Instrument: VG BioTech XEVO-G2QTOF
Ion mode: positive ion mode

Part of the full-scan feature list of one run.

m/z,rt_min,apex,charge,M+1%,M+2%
383.100,3.44,4.5e2,-,-,-
130.966,3.44,4.4e2,-,-,-
342.143,3.44,3.9e2,-,-,-
502.256,3.45,1.1e3,-,-,-
342.135,3.45,5.1e2,-,-,-
500.230,3.45,3.9e2,-,-,-
241.161,3.45,7.7e2,-,-,-
451.165,3.45,9.7e2,-,-,-
241.164,3.45,7.3e2,-,-,-
503.261,3.46,4.7e2,-,-,-
500.238,3.46,8.8e2,-,-,-
451.158,3.47,1.1e3,-,-,-
199.148,3.47,1.0e3,-,-,-
229.141,3.47,4.5e2,-,-,-
369.189,3.47,4.1e2,-,-,-
235.171,3.47,4.0e2,-,-,-
217.158,3.47,8.4e2,-,-,-
430.236,3.47,6.1e2,-,-,-
119.085,3.47,4.3e2,-,-,-
179.143,3.47,7.2e2,-,-,-
295.108,3.47,6.1e2,-,-,-
388.199,3.47,4.1e2,-,-,-
95.085,3.48,5.7e2,-,-,-
113.059,3.48,5.0e2,-,-,-
226.153,3.48,5.0e2,-,-,-
123.080,3.48,4.9e2,-,-,-
435.167,3.48,4.7e2,-,-,-
430.227,3.48,8.5e2,-,-,-
435.160,3.48,6.3e2,-,-,-
165.126,3.48,4.9e2,-,-,-
193.121,3.48,4.6e2,-,-,-
145.049,3.48,4.2e2,-,-,-
147.116,3.48,1.0e3,1,13,-
209.151,3.48,7.4e2,-,-,-
259.083,3.48,5.9e2,-,-,-
440.120,3.48,3.9e2,-,-,-
328.120,3.48,7.0e2,-,-,-
436.100,3.48,5.3e2,-,-,-
502.243,3.48,3.9e2,-,-,-
251.138,3.48,1.0e3,-,-,-
151.148,3.48,4.3e2,-,-,-
130.050,3.49,6.9e2,-,-,-
426.098,3.49,4.5e2,-,-,-
427.159,3.49,4.2e2,-,-,-
328.117,3.49,9.9e2,-,-,-
400.226,3.49,5.1e2,-,-,-
548.274,3.49,5.5e2,-,-,-
249.123,3.49,5.2e2,-,-,-
428.247,3.49,5.7e2,-,-,-
459.203,3.50,4.8e2,-,-,-
209.156,3.50,4.3e2,-,-,-
436.109,3.50,3.8e2,-,-,-
110.019,3.50,5.1e2,-,-,-
500.232,3.50,5.7e2,-,-,-
371.139,3.50,3.8e2,-,-,-
233.086,3.51,9.4e2,-,-,-
484.201,3.51,4.1e2,-,-,-
233.084,3.51,1.2e3,-,-,-
425.149,3.51,5.3e2,-,-,-
148.048,3.51,4.0e2,-,-,-
422.108,3.51,8.2e2,-,-,-
339.106,3.51,7.2e2,-,-,-
592.294,3.52,1.1e3,-,-,-
339.108,3.53,9.3e2,-,-,-
668.237,3.53,4.1e2,-,-,-
197.117,3.54,1.1e3,-,-,-
130.008,3.54,3.9e2,-,-,-
500.240,3.54,4.5e2,-,-,-
249.125,3.54,3.8e2,-,-,-
237.184,3.55,6.7e2,-,-,-
603.227,3.55,5.4e2,-,-,-
359.169,3.55,5.0e2,-,-,-
362.169,3.56,7.9e2,-,-,-
158.002,3.56,7.5e2,-,-,-
237.187,3.56,5.9e2,-,-,-
237.184,3.57,5.6e2,-,-,-
209.121,3.58,3.9e2,-,-,-
330.134,3.58,4.3e2,-,-,-
209.117,3.59,4.1e2,-,-,-
463.163,3.59,4.9e2,-,-,-
128.950,3.59,4.9e2,-,-,-
401.157,3.60,4.3e2,-,-,-
130.966,3.60,4.6e2,-,-,-
109.102,3.60,4.5e2,-,-,-
155.107,3.60,8.2e2,-,-,-
427.150,3.60,4.8e2,-,-,-
360.108,3.60,9.6e2,-,-,-
401.162,3.60,8.4e2,-,-,-
498.222,3.61,4.4e2,-,-,-
111.020,3.61,7.1e2,-,-,-
504.242,3.61,5.5e2,-,-,-
169.977,3.62,4.5e2,-,-,-
401.158,3.62,4.9e2,-,-,-
427.157,3.62,3.9e2,-,-,-
427.150,3.63,4.5e2,-,-,-
232.096,3.63,4.2e2,-,-,-
606.270,3.63,4.3e2,-,-,-
688.259,3.64,5.7e2,1,31,-
158.000,3.67,6.5e2,-,-,-
932.245,3.67,7.0e2,1,43,-
490.171,3.67,4.8e2,-,-,-
588.261,3.67,3.8e2,-,-,-
666.213,3.67,7.7e2,-,-,-
502.263,3.67,5.0e2,-,-,-
648.210,3.67,4.5e2,-,-,-
158.003,3.68,7.8e2,-,-,-
666.229,3.68,7.3e2,-,-,-
624.284,3.68,9.8e2,-,-,-
251.139,3.69,8.6e2,-,-,-
932.257,3.69,4.8e2,-,-,-
369.120,3.70,4.7e2,-,-,-
588.253,3.70,4.0e2,-,-,-
130.965,3.70,4.3e2,-,-,-
625.157,3.70,4.3e2,-,-,-
455.129,3.71,3.9e2,-,-,-
455.138,3.71,5.1e2,-,-,-
932.240,3.71,4.6e2,-,-,-
664.209,3.71,5.9e2,-,-,-
588.266,3.72,6.6e2,-,-,-
131.049,3.72,4.0e2,-,-,-
207.137,3.72,3.9e2,-,-,-
128.950,3.72,4.2e2,-,-,-
705.227,3.74,4.1e2,-,-,-
316.166,3.74,4.0e2,-,-,-
603.204,3.74,3.9e2,1,31,-
193.049,3.74,9.2e2,-,-,-
383.097,3.74,8.6e2,-,-,-
209.043,3.75,4.9e2,-,-,-
630.207,3.75,4.7e2,-,-,-
331.081,3.75,7.7e2,-,-,-
202.121,3.75,6.1e2,-,-,-
227.128,3.75,4.6e2,-,-,-
251.138,3.75,7.0e2,-,-,-
193.053,3.75,6.9e2,-,-,-
705.244,3.75,4.3e2,-,-,-
209.117,3.76,7.2e2,-,-,-
197.119,3.76,4.0e2,-,-,-
419.152,3.76,4.2e2,-,-,-
449.110,3.76,9.2e2,-,-,-
427.149,3.76,6.1e2,-,-,-
414.166,3.77,5.1e2,-,-,-
215.125,3.77,4.7e2,-,-,-
618.239,3.77,4.3e2,-,-,-
527.223,3.77,4.5e2,-,-,-
174.074,3.77,5.2e2,-,-,-
689.279,3.77,4.9e2,-,-,-
435.149,3.77,1.1e3,-,-,-
619.751,3.77,6.9e2,-,-,-
450.123,3.77,4.6e2,-,-,-
414.159,3.77,4.6e2,-,-,-
528.231,3.77,3.9e2,-,-,-
620.743,3.77,5.3e2,-,-,-
211.059,3.77,5.2e2,-,-,-
414.221,3.77,4.5e2,-,-,-
233.138,3.77,1.0e3,-,-,-
245.138,3.77,6.5e2,-,-,-
227.130,3.77,5.5e2,-,-,-
789.376,3.78,1.0e3,-,-,-
174.076,3.78,1.0e3,-,-,-
229.073,3.78,6.9e2,-,-,-
441.254,3.78,6.2e2,-,-,-
813.326,3.78,5.5e2,-,-,-
816.826,3.78,4.5e2,-,-,-
251.142,3.78,4.4e2,-,-,-
277.093,3.78,6.7e2,-,-,-
621.245,3.78,6.3e2,2,61,-
589.199,3.78,6.2e2,-,-,-
422.153,3.78,4.7e2,-,-,-
1013.417,3.78,4.4e2,2,72,-
133.050,3.78,1.1e3,-,-,-
417.173,3.78,1.1e3,-,-,-
223.062,3.78,6.9e2,-,-,-
422.145,3.78,5.2e2,-,-,-
414.231,3.78,4.1e2,-,-,-
689.285,3.78,1.0e3,1,35,-
790.376,3.78,5.3e2,1,32,-
396.190,3.78,4.8e2,-,-,-
241.071,3.78,1.1e3,-,-,-
133.048,3.78,9.1e2,-,-,-
523.149,3.78,7.1e2,-,-,-
557.244,3.78,6.5e2,-,-,-
636.256,3.78,3.9e2,-,-,-
115.039,3.79,7.6e2,-,-,-
827.332,3.79,7.4e2,-,-,-
373.116,3.79,3.9e2,-,-,-
503.086,3.79,3.8e2,-,-,-
842.285,3.79,8.6e2,-,-,-
423.152,3.79,5.8e2,-,-,-
215.128,3.79,5.6e2,-,-,-
589.188,3.79,5.1e2,1,37,-
227.127,3.79,4.3e2,-,-,-
689.292,3.79,1.2e3,-,-,-
817.336,3.79,6.3e2,2,71,-
277.089,3.79,5.9e2,-,-,-
463.152,3.79,5.2e2,-,-,-
527.241,3.79,9.9e2,-,-,-
217.071,3.79,6.8e2,-,-,-
816.345,3.79,6.2e2,-,-,-
245.142,3.79,5.4e2,-,-,-
223.060,3.79,8.8e2,-,-,-
789.388,3.79,7.8e2,-,-,-
85.028,3.79,7.0e2,-,-,-
247.082,3.79,6.9e2,-,-,-
843.292,3.79,5.5e2,-,-,-
806.406,3.80,5.3e2,-,-,-
414.222,3.80,4.5e2,-,-,-
457.155,3.80,4.4e2,-,-,-
808.358,3.80,4.1e2,-,-,-
211.063,3.80,3.9e2,-,-,-
572.272,3.80,1.1e3,-,-,-
339.108,3.80,6.0e2,-,-,-
806.388,3.80,4.8e2,-,-,-
463.157,3.80,4.2e2,-,-,-
277.092,3.80,5.7e2,-,-,-
435.150,3.80,7.7e2,-,-,-
413.226,3.81,7.3e2,-,-,-
490.170,3.81,5.4e2,-,-,-
317.168,3.81,4.9e2,-,-,-
359.169,3.81,5.0e2,-,-,-
588.261,3.82,4.6e2,-,-,-
440.237,3.82,5.0e2,-,-,-
207.138,3.82,4.9e2,-,-,-
1042.393,3.82,9.8e2,1,54,-
651.222,3.83,4.2e2,1,41,-
197.117,3.83,8.9e2,-,-,-
371.209,3.83,4.7e2,-,-,-
155.106,3.83,4.4e2,-,-,-
209.153,3.83,9.0e2,1,18,-
1043.425,3.83,4.2e2,-,-,-
177.054,3.83,3.9e2,-,-,-
533.260,3.84,4.6e2,-,-,-
500.281,3.84,4.3e2,-,-,-
533.251,3.84,4.7e2,-,-,-
207.139,3.85,4.8e2,-,-,-
251.143,3.85,6.4e2,-,-,-
836.281,3.85,4.3e2,-,-,-
491.240,3.86,4.7e2,1,38,-
153.127,3.86,7.3e2,-,-,-
1042.385,3.86,6.5e2,-,-,-
630.203,3.86,9.9e2,-,-,-
251.139,3.86,8.0e2,-,-,-
632.204,3.86,4.0e2,-,-,-
107.086,3.86,3.8e2,-,-,-
135.117,3.86,1.1e3,-,-,-
158.002,3.87,7.1e2,-,-,-
1096.387,3.87,4.4e2,-,-,-
980.419,3.87,4.1e2,-,-,-
485.137,3.87,5.2e2,-,-,-
836.293,3.87,4.6e2,1,56,-
980.385,3.87,8.9e2,1,54,-
624.276,3.87,7.7e2,-,-,-
1042.405,3.88,9.7e2,1,68,-
153.126,3.88,5.7e2,-,-,-
624.254,3.88,5.0e2,-,-,-
625.270,3.88,4.0e2,-,-,-
630.213,3.88,9.5e2,-,-,-
630.180,3.88,5.4e2,-,-,-
503.186,3.88,5.2e2,-,-,-
573.281,3.88,4.0e2,1,41,-
225.145,3.88,4.0e2,-,-,-
1112.434,3.88,8.6e2,1,49,-
1112.456,3.88,5.8e2,-,-,-
1295.425,3.88,4.8e2,-,-,-
251.140,3.88,7.3e2,-,-,-
778.255,3.89,8.8e2,1,52,14
1112.400,3.89,3.8e2,-,-,-
207.138,3.89,3.9e2,-,-,-
572.262,3.89,9.9e2,-,-,-
1043.392,3.89,5.6e2,-,-,-
652.229,3.89,5.5e2,1,25,-
1296.415,3.89,4.4e2,-,-,-
594.284,3.89,4.1e2,-,-,-
447.189,3.89,4.4e2,-,-,-
778.278,3.89,4.3e2,-,-,-
588.251,3.90,4.3e2,-,-,-
778.269,3.90,7.1e2,-,-,-
110.019,3.90,4.9e2,-,-,-
515.162,3.90,3.8e2,-,-,-
632.217,3.90,8.6e2,-,-,-
251.134,3.90,4.0e2,-,-,-
588.282,3.90,3.9e2,1,44,-
477.184,3.90,3.9e2,-,-,-
515.143,3.91,5.8e2,-,-,-
652.217,3.91,4.2e2,-,-,-
1125.405,3.91,1.0e3,-,-,-
360.116,3.91,5.6e2,-,-,-
574.283,3.91,3.9e2,-,-,-
521.245,3.92,5.9e2,-,-,-
606.276,3.92,4.5e2,1,33,-
503.193,3.92,3.8e2,-,-,-
952.398,3.92,6.5e2,-,-,-
630.191,3.92,4.5e2,-,-,-
627.182,3.93,4.0e2,-,-,-
224.164,3.93,5.4e2,-,-,-
952.375,3.93,8.7e2,-,-,-
503.180,3.93,3.8e2,-,-,-
588.269,3.93,5.7e2,-,-,-
700.276,3.94,7.4e2,1,36,-
627.170,3.94,3.8e2,-,-,-
251.137,3.94,6.8e2,-,-,-
538.218,3.94,5.6e2,-,-,-
515.160,3.94,5.0e2,-,-,-
624.291,3.94,8.4e2,-,-,-
624.282,3.94,1.1e3,-,-,-
133.098,3.94,5.3e2,-,-,-
588.258,3.94,4.3e2,-,-,-
158.002,3.95,6.0e2,-,-,-
163.132,3.95,5.2e2,-,-,-
363.141,3.95,6.5e2,-,-,-
515.148,3.95,4.9e2,1,47,-
700.269,3.95,7.3e2,-,-,-
625.283,3.95,4.1e2,-,-,-
533.258,3.95,4.5e2,-,-,-
521.251,3.95,6.5e2,-,-,-
576.270,3.95,5.5e2,-,-,-
371.207,3.96,4.3e2,-,-,-
133.101,3.96,7.1e2,-,-,-
624.288,3.96,6.1e2,1,23,-
622.270,3.96,5.7e2,-,-,-
209.152,3.96,1.1e3,-,-,-
348.204,3.96,3.9e2,-,-,-
316.148,3.96,6.6e2,-,-,-
515.155,3.96,4.9e2,-,-,-
483.200,3.97,5.3e2,-,-,-
624.280,3.97,3.8e2,-,-,-
251.141,3.97,7.1e2,-,-,-
521.236,3.97,3.9e2,-,-,-
834.276,3.97,7.2e2,-,-,-
834.295,3.97,6.4e2,-,-,-
649.232,3.97,5.1e2,-,-,-
632.207,3.97,7.0e2,-,-,-
251.166,3.97,5.2e2,-,-,-
622.259,3.98,5.4e2,-,-,-
834.245,3.98,4.2e2,-,-,-
207.137,3.98,6.9e2,-,-,-
574.289,3.98,3.8e2,1,43,-
514.143,3.99,7.8e2,-,-,-
346.148,3.99,4.2e2,-,-,-
163.037,3.99,3.9e2,-,-,-
507.204,3.99,4.9e2,-,-,-
834.279,3.99,8.7e2,1,46,-
498.257,3.99,5.6e2,1,41,-
981.382,3.99,5.0e2,-,-,-
545.170,3.99,4.9e2,-,-,-
632.217,3.99,1.1e3,-,-,-
498.267,3.99,4.4e2,-,-,-
1011.397,3.99,4.0e2,-,-,-
651.225,4.00,4.8e2,-,-,-
251.139,4.00,6.0e2,-,-,-
191.144,4.00,5.6e2,-,-,-
648.221,4.00,6.6e2,-,-,-
834.265,4.00,5.2e2,-,-,-
348.202,4.00,4.8e2,-,-,-
252.087,4.00,1.0e3,-,-,-
650.235,4.00,7.3e2,1,27,-
652.257,4.01,5.7e2,-,-,-
652.243,4.01,8.0e2,1,58,-
952.377,4.01,4.0e2,-,-,-
545.158,4.01,4.5e2,-,-,-
688.255,4.01,4.1e2,-,-,-
130.964,4.01,4.0e2,-,-,-
219.106,4.02,6.1e2,-,-,-
551.258,4.02,5.1e2,-,-,-
652.235,4.02,1.1e3,1,27,-
951.349,4.02,4.1e2,1,67,-
779.239,4.02,3.9e2,-,-,-
506.198,4.02,9.8e2,-,-,-
219.100,4.02,9.1e2,-,-,-
891.344,4.03,9.1e2,-,-,-
209.154,4.03,1.0e3,-,-,-
348.199,4.03,4.9e2,-,-,-
916.899,4.03,5.1e2,-,-,-
652.243,4.04,1.1e3,1,40,-
544.151,4.04,3.9e2,-,-,-
572.271,4.04,8.3e2,-,-,-
917.402,4.04,4.9e2,-,-,-
891.361,4.04,1.1e3,1,61,-
733.922,4.04,5.8e2,-,-,-
226.181,4.04,9.8e2,-,-,-
779.258,4.04,9.7e2,-,-,-
892.343,4.04,7.2e2,-,-,-
158.000,4.04,5.0e2,-,-,-
544.166,4.05,4.8e2,-,-,-
779.276,4.05,6.0e2,-,-,-
917.158,4.05,5.1e2,-,-,-
503.253,4.05,4.9e2,-,-,-
226.179,4.05,9.7e2,-,-,-
572.279,4.05,6.8e2,-,-,-
652.246,4.05,6.1e2,-,-,-
779.246,4.05,6.0e2,-,-,-
503.242,4.05,4.9e2,-,-,-
163.037,4.05,4.1e2,-,-,-
733.726,4.06,5.8e2,-,-,-
371.206,4.06,5.4e2,-,-,-
631.210,4.06,9.0e2,-,-,-
209.154,4.06,7.7e2,-,-,-
648.201,4.07,6.3e2,-,-,-
182.190,4.07,1.0e3,-,-,-
177.127,4.07,6.0e2,-,-,-
632.205,4.07,6.4e2,-,-,-
